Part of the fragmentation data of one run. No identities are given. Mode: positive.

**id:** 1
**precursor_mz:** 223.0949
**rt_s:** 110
112.845 = 122
112.964 = 336
137.135 = 252
139.055 = 76
140.912 = 359
149.107 = 221
153.016 = 290
160.049 = 336
160.954 = 305
170.110 = 336
174.996 = 229
180.988 = 351
182.961 = 290
184.958 = 252
189.046 = 320
194.042 = 259
204.922 = 221
221.008 = 236
223.096 = 999

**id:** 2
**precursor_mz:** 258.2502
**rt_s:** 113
116.024 = 671
158.097 = 575
166.134 = 602
173.968 = 630
185.210 = 725
185.967 = 397
188.076 = 465
190.159 = 589
193.801 = 711
195.840 = 671
197.081 = 547
197.960 = 616
212.999 = 493
223.043 = 274
239.150 = 397
239.942 = 520
250.043 = 725
256.169 = 369
258.251 = 999

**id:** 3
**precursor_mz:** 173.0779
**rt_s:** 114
115.038 = 167
116.056 = 70
127.079 = 112
128.991 = 195
129.063 = 149
130.967 = 242
132.001 = 163
136.972 = 158
152.967 = 139
155.105 = 237
173.081 = 999

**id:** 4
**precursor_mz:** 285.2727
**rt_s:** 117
121.103 = 915
124.995 = 895
125.137 = 915
146.095 = 770
158.129 = 978
176.077 = 562
207.001 = 791
207.150 = 999
225.107 = 645
226.944 = 853
239.021 = 541
242.988 = 832
264.841 = 187
265.259 = 812
267.247 = 957
283.147 = 749
283.171 = 624

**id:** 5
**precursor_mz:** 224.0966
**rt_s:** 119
100.935 = 553
134.948 = 571
141.956 = 749
158.084 = 910
167.097 = 910
170.970 = 624
174.028 = 839
191.002 = 678
206.935 = 999
207.133 = 232
219.753 = 731

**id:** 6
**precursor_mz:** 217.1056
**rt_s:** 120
128.991 = 329
133.933 = 349
149.886 = 171
156.816 = 212
158.020 = 240
174.987 = 260
176.931 = 212
176.994 = 356
183.098 = 363
194.961 = 445
217.105 = 999

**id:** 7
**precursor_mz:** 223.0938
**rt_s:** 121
111.121 = 162
111.987 = 116
115.040 = 143
116.967 = 112
126.951 = 131
157.844 = 204
171.129 = 58
174.982 = 108
175.031 = 208
178.055 = 177
180.124 = 181
182.954 = 127
182.996 = 181
193.001 = 147
201.080 = 224
202.046 = 208
204.987 = 185
221.078 = 147
223.096 = 999

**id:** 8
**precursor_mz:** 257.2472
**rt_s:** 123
151.109 = 318
181.159 = 439
181.991 = 420
194.136 = 318
197.993 = 411
198.913 = 327
213.011 = 467
216.133 = 560
239.156 = 271
241.949 = 177
249.137 = 392
257.249 = 999

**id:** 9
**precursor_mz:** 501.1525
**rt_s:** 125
150.901 = 39
180.047 = 75
198.882 = 43
227.088 = 42
234.943 = 37
236.856 = 56
255.268 = 55
269.003 = 46
299.112 = 31
323.225 = 17
356.067 = 52
357.168 = 33
364.259 = 38
367.075 = 18
378.212 = 50
379.076 = 31
381.070 = 30
383.034 = 38
388.259 = 52
400.073 = 105
426.279 = 45
431.013 = 58
439.074 = 29
440.886 = 33
441.024 = 46
443.191 = 43
471.702 = 34
483.160 = 47
495.942 = 33
498.245 = 50
498.476 = 28
499.152 = 50
501.156 = 999

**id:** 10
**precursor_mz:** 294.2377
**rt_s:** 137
142.123 = 569
145.034 = 604
160.132 = 999
161.154 = 557
180.092 = 337
214.929 = 128
217.152 = 476
221.195 = 314
231.933 = 430
232.069 = 395
234.035 = 337
252.073 = 407
252.772 = 174
255.268 = 360
257.234 = 441
263.105 = 534
274.208 = 592
279.154 = 372
279.922 = 325
283.932 = 453
292.262 = 232
294.235 = 697

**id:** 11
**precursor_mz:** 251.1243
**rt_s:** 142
88.074 = 105
100.049 = 100
135.011 = 80
136.100 = 42
146.977 = 109
161.008 = 140
170.014 = 120
176.928 = 40
183.853 = 93
191.065 = 78
203.071 = 85
207.067 = 78
207.224 = 22
208.139 = 91
217.076 = 107
232.083 = 118
235.077 = 96
249.081 = 65
249.140 = 60
251.126 = 999

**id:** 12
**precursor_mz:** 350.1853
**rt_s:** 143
161.860 = 216
184.988 = 453
185.083 = 433
193.001 = 494
195.066 = 361
196.004 = 412
248.011 = 350
251.054 = 319
253.957 = 361
265.250 = 422
274.261 = 659
297.247 = 216
308.031 = 330
315.112 = 309
317.136 = 463
322.939 = 299
323.090 = 371
328.196 = 587
333.300 = 299
350.183 = 999

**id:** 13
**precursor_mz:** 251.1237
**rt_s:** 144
104.060 = 102
110.982 = 97
113.099 = 105
120.012 = 118
121.035 = 55
164.004 = 71
164.984 = 121
179.084 = 37
186.828 = 155
193.990 = 115
199.865 = 66
209.940 = 129
211.014 = 105
232.083 = 139
233.010 = 73
241.062 = 89
249.068 = 105
251.126 = 999

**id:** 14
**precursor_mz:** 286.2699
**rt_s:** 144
125.072 = 328
167.138 = 750
181.052 = 750
181.827 = 234
183.896 = 343
189.114 = 562
204.156 = 999
209.131 = 953
220.902 = 640
242.981 = 640
243.109 = 437
249.071 = 578
249.144 = 141
249.216 = 515
251.966 = 531
253.070 = 265
284.118 = 718
284.154 = 531
284.301 = 406

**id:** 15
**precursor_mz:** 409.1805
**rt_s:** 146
136.081 = 302
142.058 = 314
175.945 = 160
196.127 = 296
219.128 = 228
228.049 = 271
241.142 = 284
242.963 = 253
250.058 = 197
250.128 = 253
266.038 = 210
267.084 = 271
275.961 = 345
281.172 = 216
283.191 = 333
306.029 = 265
311.112 = 370
321.206 = 234
323.222 = 259
325.013 = 308
328.009 = 278
328.305 = 228
331.109 = 185
333.009 = 228
337.301 = 136
350.718 = 265
352.176 = 197
364.229 = 259
371.205 = 204
375.153 = 210
387.186 = 284
389.233 = 216
390.455 = 234
393.185 = 191
407.189 = 216
409.179 = 999

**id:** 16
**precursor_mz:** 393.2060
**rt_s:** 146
104.892 = 243
114.948 = 174
149.021 = 391
166.123 = 213
182.085 = 217
183.155 = 161
227.985 = 195
252.899 = 139
261.072 = 52
283.078 = 174
301.192 = 117
302.059 = 143
329.167 = 187
343.126 = 187
345.131 = 178
376.195 = 135
391.187 = 161
393.211 = 999

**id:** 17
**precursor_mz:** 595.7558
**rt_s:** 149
136.923 = 362
237.095 = 255
239.058 = 235
243.143 = 208
258.113 = 255
266.957 = 275
272.093 = 248
285.157 = 194
337.118 = 248
339.160 = 201
352.823 = 362
355.204 = 295
373.128 = 194
375.963 = 275
384.204 = 241
394.184 = 228
394.947 = 342
399.110 = 248
410.941 = 235
419.950 = 261
425.150 = 309
435.264 = 288
443.066 = 322
445.747 = 322
456.517 = 302
471.127 = 248
497.979 = 261
506.081 = 221
533.079 = 215
539.221 = 188
546.762 = 268
551.173 = 194
563.359 = 295
569.726 = 275
593.118 = 248
595.762 = 999

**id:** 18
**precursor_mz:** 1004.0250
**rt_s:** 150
219.107 = 219
286.827 = 348
292.061 = 193
329.088 = 232
391.112 = 200
391.978 = 148
415.707 = 258
422.016 = 284
423.125 = 206
506.865 = 135
538.057 = 219
557.804 = 277
590.871 = 232
617.510 = 168
673.139 = 193
720.502 = 406
726.980 = 213
732.760 = 277
737.211 = 239
747.219 = 148
747.328 = 213
767.153 = 206
786.449 = 116
837.498 = 103
853.882 = 200
859.339 = 271
860.040 = 148
882.987 = 155
889.202 = 142
891.090 = 232
893.265 = 251
919.930 = 232
943.992 = 999
944.111 = 258
945.000 = 264
945.946 = 206

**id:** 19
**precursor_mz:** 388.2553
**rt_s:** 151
112.966 = 248
123.084 = 227
123.119 = 269
130.060 = 200
149.020 = 200
160.211 = 282
162.149 = 407
164.922 = 124
207.138 = 799
208.139 = 241
210.188 = 96
214.078 = 282
225.071 = 186
225.145 = 489
233.071 = 179
260.070 = 338
294.174 = 255
326.867 = 296
327.073 = 165
329.120 = 110
330.939 = 193
341.142 = 303
344.089 = 303
347.045 = 214
347.705 = 317
350.166 = 234
350.680 = 365
356.098 = 152
365.677 = 351
370.224 = 289
371.227 = 999
371.274 = 372
372.228 = 289
373.105 = 282
386.239 = 296
386.364 = 269

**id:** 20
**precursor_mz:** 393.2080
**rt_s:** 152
149.022 = 128
179.065 = 106
189.098 = 102
196.124 = 114
197.081 = 87
211.234 = 73
229.117 = 73
312.159 = 121
318.200 = 128
319.049 = 114
331.996 = 19
347.152 = 65
348.946 = 60
350.952 = 114
373.071 = 73
376.689 = 31
390.199 = 114
391.178 = 104
393.210 = 999

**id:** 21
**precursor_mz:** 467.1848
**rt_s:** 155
121.070 = 89
159.144 = 106
184.983 = 124
217.023 = 141
225.821 = 82
249.907 = 137
261.075 = 120
267.986 = 103
285.033 = 89
303.091 = 72
307.182 = 151
317.888 = 120
357.202 = 79
368.056 = 148
369.332 = 192
381.000 = 86
381.151 = 117
396.483 = 69
408.098 = 155
411.232 = 196
413.976 = 137
424.227 = 155
431.253 = 124
447.206 = 58
448.402 = 72
452.135 = 82
465.048 = 117
467.184 = 999

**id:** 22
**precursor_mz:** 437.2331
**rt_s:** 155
95.086 = 99
106.047 = 203
109.099 = 203
161.880 = 52
194.125 = 281
202.020 = 250
205.201 = 260
210.774 = 83
211.061 = 224
217.076 = 94
225.110 = 47
250.209 = 57
261.014 = 146
265.788 = 193
274.079 = 182
293.092 = 224
299.092 = 156
305.159 = 151
317.158 = 161
318.161 = 166
322.264 = 88
323.651 = 88
326.979 = 104
367.071 = 270
379.173 = 151
394.033 = 219
401.160 = 125
401.240 = 193
409.224 = 193
418.719 = 250
430.732 = 302
434.271 = 52
435.138 = 47
437.230 = 999

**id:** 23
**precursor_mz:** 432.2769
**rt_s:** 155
133.087 = 478
167.071 = 434
195.122 = 330
227.139 = 52
228.039 = 504
234.992 = 408
246.090 = 330
253.127 = 321
256.944 = 200
265.146 = 287
298.071 = 374
303.084 = 287
314.241 = 321
316.088 = 608
323.179 = 313
336.158 = 348
337.198 = 278
339.046 = 382
351.053 = 400
365.107 = 504
371.063 = 261
371.232 = 261
382.174 = 278
382.248 = 391
408.222 = 452
414.272 = 478
415.254 = 999
416.004 = 78
416.253 = 252
416.281 = 487
416.954 = 469
417.263 = 304
432.272 = 582

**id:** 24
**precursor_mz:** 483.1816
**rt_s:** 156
93.054 = 200
115.942 = 179
137.062 = 352
153.060 = 289
156.084 = 221
167.076 = 221
184.994 = 216
193.064 = 189
199.011 = 200
214.897 = 179
226.099 = 294
243.081 = 179
267.068 = 200
282.127 = 195
297.126 = 205
301.105 = 163
315.123 = 410
316.127 = 289
322.914 = 252
351.139 = 189
378.057 = 347
389.186 = 189
399.214 = 205
401.089 = 263
420.709 = 200
431.100 = 168
432.825 = 263
438.157 = 268
440.243 = 221
441.294 = 394
455.157 = 168
458.479 = 342
460.194 = 216
465.116 = 195
471.577 = 195
483.186 = 999

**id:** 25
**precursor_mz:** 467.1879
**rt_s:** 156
135.119 = 335
163.059 = 367
218.971 = 180
225.137 = 239
258.724 = 168
298.971 = 174
300.153 = 206
317.076 = 322
321.678 = 97
323.108 = 251
333.972 = 245
334.940 = 239
339.202 = 354
351.131 = 129
372.990 = 258
374.098 = 174
390.699 = 245
397.216 = 168
400.937 = 232
401.248 = 290
408.963 = 200
441.066 = 226
445.032 = 64
446.486 = 239
448.406 = 271
449.085 = 148
449.148 = 258
450.182 = 264
462.660 = 367
464.267 = 142
467.190 = 999

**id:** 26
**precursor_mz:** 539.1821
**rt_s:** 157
181.055 = 394
215.808 = 184
229.023 = 315
238.959 = 289
283.158 = 456
309.062 = 280
351.143 = 114
359.055 = 350
366.275 = 307
387.272 = 237
389.048 = 438
455.119 = 298
458.735 = 526
458.948 = 237
461.214 = 579
480.478 = 333
489.497 = 464
498.492 = 868
498.984 = 675
501.003 = 333
507.499 = 482
520.509 = 324
521.253 = 237
529.057 = 245
531.018 = 438
539.182 = 999

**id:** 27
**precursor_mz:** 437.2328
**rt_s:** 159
129.103 = 66
133.034 = 70
144.976 = 34
206.861 = 51
209.096 = 76
215.104 = 39
215.137 = 53
231.969 = 44
238.756 = 31
248.961 = 72
254.715 = 59
269.323 = 41
273.049 = 53
297.216 = 86
311.962 = 92
325.118 = 60
327.959 = 61
328.067 = 63
339.080 = 51
347.201 = 45
351.990 = 38
365.217 = 42
369.803 = 53
377.202 = 45
391.171 = 63
395.085 = 54
401.651 = 80
413.709 = 47
417.257 = 60
420.146 = 75
421.138 = 72
426.032 = 28
434.267 = 70
435.221 = 41
435.342 = 42
437.236 = 999

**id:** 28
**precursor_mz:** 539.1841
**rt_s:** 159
115.878 = 141
134.002 = 196
148.079 = 201
186.111 = 206
207.164 = 201
209.151 = 161
239.248 = 181
271.054 = 206
283.148 = 196
292.126 = 171
297.171 = 256
314.110 = 130
342.931 = 211
376.148 = 201
393.122 = 201
431.207 = 146
431.484 = 176
437.046 = 125
442.488 = 306
451.995 = 146
459.208 = 125
460.945 = 151
465.103 = 130
473.199 = 196
479.924 = 226
480.478 = 226
483.427 = 271
487.957 = 135
491.842 = 206
494.326 = 135
498.482 = 191
507.508 = 206
521.181 = 130
528.027 = 191
537.222 = 141
539.189 = 999

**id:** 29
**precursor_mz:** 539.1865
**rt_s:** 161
107.973 = 102
110.070 = 88
132.058 = 124
137.048 = 121
181.052 = 102
193.087 = 91
223.123 = 166
247.926 = 108
267.152 = 221
283.155 = 77
285.124 = 102
297.154 = 119
300.050 = 86
315.081 = 80
317.842 = 138
326.130 = 80
330.204 = 94
342.135 = 91
360.172 = 80
375.145 = 83
392.215 = 75
409.184 = 94
427.060 = 102
442.973 = 86
448.145 = 80
449.076 = 121
452.105 = 80
480.483 = 135
489.484 = 110
489.999 = 105
498.481 = 149
509.998 = 166
512.382 = 77
519.007 = 149
532.629 = 80
539.190 = 999

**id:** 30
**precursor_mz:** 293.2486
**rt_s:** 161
98.063 = 338
105.041 = 232
115.082 = 373
116.853 = 267
127.967 = 274
143.132 = 281
160.132 = 999
169.052 = 232
170.960 = 239
170.991 = 289
187.002 = 225
194.181 = 267
203.951 = 246
213.023 = 232
221.112 = 295
223.825 = 513
233.004 = 260
233.081 = 500
235.099 = 232
240.077 = 253
245.105 = 331
250.969 = 281
255.157 = 225
256.077 = 373
273.219 = 429
273.816 = 253
274.228 = 267
275.227 = 295
276.119 = 260
277.119 = 253
279.127 = 373
283.094 = 260
284.012 = 225
287.241 = 323
291.082 = 295
291.120 = 295

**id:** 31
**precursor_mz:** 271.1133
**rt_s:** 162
91.057 = 219
116.056 = 185
138.043 = 270
138.071 = 169
155.081 = 122
164.111 = 101
169.071 = 169
170.993 = 164
171.168 = 51
184.050 = 228
185.099 = 190
190.963 = 194
197.062 = 190
200.023 = 135
205.101 = 122
209.076 = 185
214.058 = 51
220.987 = 67
224.081 = 122
229.020 = 164
229.053 = 152
231.021 = 148
233.132 = 114
239.024 = 202
250.969 = 114
250.991 = 126
251.126 = 114
255.122 = 173
271.116 = 999

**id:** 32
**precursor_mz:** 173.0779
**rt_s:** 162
116.999 = 250
125.995 = 351
132.005 = 117
139.085 = 211
152.854 = 382
155.019 = 460
163.898 = 39
173.075 = 999

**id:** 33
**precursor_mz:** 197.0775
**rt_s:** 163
94.885 = 212
106.993 = 236
111.058 = 241
121.103 = 212
129.998 = 251
133.084 = 212
136.901 = 93
151.099 = 202
152.969 = 221
154.966 = 202
155.979 = 177
158.969 = 202
172.125 = 113
172.185 = 69
175.080 = 276
177.010 = 192
177.127 = 280
180.071 = 172
195.091 = 212
195.119 = 207
195.144 = 266
197.081 = 999

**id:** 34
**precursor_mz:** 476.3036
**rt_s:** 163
78.068 = 289
130.037 = 338
130.069 = 358
133.082 = 613
136.081 = 241
186.124 = 234
203.066 = 262
211.066 = 255
237.040 = 372
238.132 = 296
267.157 = 296
279.120 = 296
279.177 = 262
299.109 = 269
303.049 = 372
309.184 = 227
310.098 = 234
316.697 = 303
318.027 = 255
350.025 = 255
363.166 = 351
375.111 = 255
383.202 = 220
386.106 = 241
407.262 = 207
420.199 = 310
426.863 = 248
435.105 = 207
438.095 = 344
441.258 = 227
455.255 = 241
459.278 = 999
460.286 = 338
469.207 = 379
474.273 = 269
476.302 = 689

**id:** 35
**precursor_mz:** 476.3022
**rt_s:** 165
104.855 = 367
121.085 = 278
133.084 = 253
136.083 = 379
167.068 = 291
174.099 = 360
177.108 = 209
219.072 = 234
222.140 = 259
225.119 = 310
233.125 = 322
241.139 = 228
267.178 = 272
281.132 = 234
304.037 = 253
310.193 = 215
326.835 = 221
328.074 = 367
354.987 = 291
363.929 = 259
371.233 = 398
388.801 = 266
402.050 = 303
415.249 = 253
420.240 = 240
424.243 = 215
428.892 = 322
429.119 = 335
429.156 = 297
431.149 = 424
452.689 = 234
459.277 = 999
460.282 = 259
461.108 = 234
461.291 = 291
476.299 = 651

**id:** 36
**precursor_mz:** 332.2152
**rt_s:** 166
125.915 = 316
135.117 = 571
137.060 = 500
142.956 = 326
157.100 = 265
161.003 = 275
164.085 = 479
167.066 = 285
173.061 = 357
173.079 = 520
178.004 = 296
200.998 = 336
221.091 = 367
225.041 = 398
225.098 = 336
229.147 = 418
230.060 = 265
237.093 = 560
249.090 = 601
253.114 = 122
255.024 = 245
282.091 = 133
282.161 = 163
289.066 = 459
290.828 = 336
311.010 = 347
311.094 = 999
313.134 = 408
313.208 = 479
313.278 = 357
314.269 = 326
315.908 = 438
316.212 = 306
320.100 = 948
321.102 = 469
330.143 = 367

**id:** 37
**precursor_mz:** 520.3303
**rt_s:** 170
123.960 = 325
131.090 = 310
133.087 = 356
137.055 = 295
159.076 = 522
161.096 = 454
178.113 = 272
191.076 = 394
219.104 = 288
222.077 = 454
265.165 = 379
273.121 = 295
280.168 = 272
283.134 = 227
290.095 = 386
295.178 = 325
313.084 = 235
342.791 = 310
354.192 = 333
397.244 = 220
411.203 = 310
415.253 = 257
421.035 = 325
422.049 = 235
429.090 = 227
460.065 = 310
468.715 = 371
483.330 = 257
499.005 = 265
502.086 = 212
503.306 = 999
504.273 = 333
504.309 = 424
518.132 = 340
518.268 = 325
520.328 = 696

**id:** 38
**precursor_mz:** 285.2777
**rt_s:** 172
99.049 = 243
121.065 = 402
143.106 = 270
150.132 = 298
157.122 = 243
178.818 = 250
179.790 = 208
181.124 = 402
188.027 = 264
205.115 = 257
209.194 = 257
215.203 = 340
218.848 = 243
219.074 = 284
225.092 = 333
234.958 = 284
241.074 = 375
247.146 = 270
247.228 = 69
248.098 = 215
253.145 = 326
259.903 = 319
267.035 = 160
267.074 = 368
283.084 = 236
283.147 = 312
283.262 = 166
285.281 = 999

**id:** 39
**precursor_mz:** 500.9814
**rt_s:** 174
154.059 = 70
181.053 = 227
187.111 = 254
205.055 = 243
209.044 = 248
219.092 = 265
237.006 = 238
252.724 = 92
265.956 = 232
283.091 = 238
291.045 = 286
321.093 = 286
333.292 = 49
334.041 = 184
343.099 = 221
345.123 = 270
352.979 = 184
354.166 = 205
376.105 = 146
406.074 = 281
410.094 = 275
416.271 = 157
418.125 = 259
430.005 = 221
441.931 = 157
465.180 = 178
491.233 = 254
492.531 = 103
499.129 = 146
499.192 = 999
499.269 = 130
499.365 = 70

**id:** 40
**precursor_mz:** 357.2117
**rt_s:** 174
132.103 = 882
140.943 = 176
151.038 = 784
164.940 = 686
165.838 = 98
196.997 = 803
211.098 = 646
216.127 = 744
247.127 = 725
250.148 = 999
272.103 = 686
295.208 = 686
298.067 = 941
307.039 = 607
311.990 = 392
342.201 = 431
343.225 = 333
355.125 = 941
355.167 = 470
355.194 = 686
355.206 = 274
355.226 = 843
355.267 = 764

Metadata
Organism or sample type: Homo sapiens
Acquired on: maXis
Study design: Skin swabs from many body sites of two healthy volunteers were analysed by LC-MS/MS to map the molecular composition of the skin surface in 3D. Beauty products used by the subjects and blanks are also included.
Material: skin swab
Extract: ethanol-water (1:1)
Clinical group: healthy
Method: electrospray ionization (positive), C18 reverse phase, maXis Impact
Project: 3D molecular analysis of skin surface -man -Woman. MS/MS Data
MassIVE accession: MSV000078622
